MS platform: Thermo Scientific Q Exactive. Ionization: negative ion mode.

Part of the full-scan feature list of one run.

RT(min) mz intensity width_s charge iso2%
5.98 141.048 1.9e5 12 - -
5.98 140.990 1.8e5 3 - -
5.98 986.010 1.7e5 7 - -
5.98 157.012 1.7e5 6 - -
5.98 627.018 1.6e5 4 - -
5.98 141.052 1.5e5 5 - -
5.98 141.195 1.4e5 3 - -
5.99 591.025 2.8e5 7 - -
5.99 686.518 2.2e5 3 2 -
5.99 141.091 1.1e5 6 - -
5.99 140.944 9.7e4 10 - -
6.00 381.009 3.5e5 17 - -
6.00 130.060 2.1e5 6 - -
6.00 545.015 1.9e5 7 - -
6.00 259.091 1.8e5 2 - -
6.00 740.002 1.7e5 5 - -
6.00 469.350 1.6e5 2 - -
6.00 862.003 1.4e5 2 - -
6.00 657.497 1.2e5 4 - -
6.00 92.034 3.8e4 6 - -
6.01 615.995 2.1e5 7 - -
6.01 697.997 2.0e5 5 - -
6.01 553.011 1.9e5 12 - -
6.02 533.992 1.6e5 3 - -
6.02 199.009 1.1e5 6 - -
6.02 551.444 8.9e4 3 - -
6.02 101.061 3.8e4 8 - -
6.03 386.785 3.0e5 6 - -
6.03 137.991 1.5e5 30 - -
6.03 468.707 1.2e5 5 - -
6.03 135.045 1.1e5 5 - -
6.03 197.043 1.1e5 5 - -
6.03 739.500 6.5e4 3 - -
6.04 283.060 1.1e5 10 - -
6.04 122.022 1.1e5 4 - -
6.04 100.004 3.2e4 5 - -
6.05 238.994 2.2e5 11 - -
6.05 328.984 2.0e5 24 - -
6.05 926.965 8.1e4 3 - -
6.05 616.497 4.7e4 6 - -
6.05 404.003 3.0e4 3 - -
6.06 85.999 2.9e5 5 - -
6.06 171.027 1.1e5 10 - -
6.07 264.016 1.5e5 12 - -
6.07 142.996 1.2e5 9 - -
6.07 844.963 8.9e4 8 - -
6.07 142.966 8.0e4 4 - -
6.07 627.975 7.6e4 5 - -
6.07 382.013 3.8e4 3 - -
6.08 390.294 1.5e5 18 - -
6.08 82.003 9.5e4 7 - -
6.08 297.153 8.2e4 6 - -
6.08 519.347 7.9e4 9 - -
6.08 345.192 7.9e4 8 - -
6.08 327.046 7.6e4 6 - -
6.08 709.978 7.5e4 6 - -
6.08 202.058 7.5e4 7 - -
6.09 141.966 2.6e5 6 - -
6.09 246.981 1.7e5 42 - -
6.09 180.957 1.1e5 3 - -
6.09 157.994 8.8e4 2 - -
6.09 141.078 6.1e4 6 - -
6.09 322.995 3.4e4 3 - -
6.10 141.178 8.7e4 6 - -
6.10 140.839 8.5e4 3 - -
6.10 140.009 7.5e4 6 - -
6.10 619.019 6.7e4 3 - -
6.10 220.991 5.8e4 3 - -
6.11 484.040 1.8e5 8 - -
6.11 566.043 1.3e5 5 - -
6.11 144.995 8.2e4 7 - -
6.11 447.067 7.9e4 4 - -
6.11 150.056 7.7e4 7 - -
6.11 680.957 6.4e4 6 - -
6.11 300.010 6.3e4 11 - -
6.11 374.014 5.3e4 3 - -
6.11 459.260 5.2e4 8 - -
6.11 320.034 3.2e5 7 - -
6.11 402.037 3.0e5 7 - -
6.11 238.031 1.5e5 7 - -
6.11 472.004 1.3e5 6 - -
6.11 331.176 9.4e4 5 - -
6.11 648.046 8.3e4 3 - -
6.11 197.049 7.3e4 6 - -
6.11 297.244 7.3e4 5 - -
6.11 401.218 5.6e4 7 - -
6.11 389.218 5.2e4 8 - -
6.12 112.986 3.5e5 6 - -
6.12 307.998 2.6e5 11 - -
6.12 417.322 1.5e5 34 - -
6.12 168.066 1.5e5 6 - -
6.12 120.017 1.3e5 5 - -
6.12 421.244 1.2e5 6 - -
6.12 419.229 1.2e5 7 - -
6.12 140.910 1.1e5 9 - -
6.12 477.270 9.9e4 6 - -
6.12 165.028 6.6e4 5 - -
6.12 109.030 5.1e4 11 - -
6.12 177.092 3.4e4 7 - -
6.13 265.075 2.5e5 9 - -
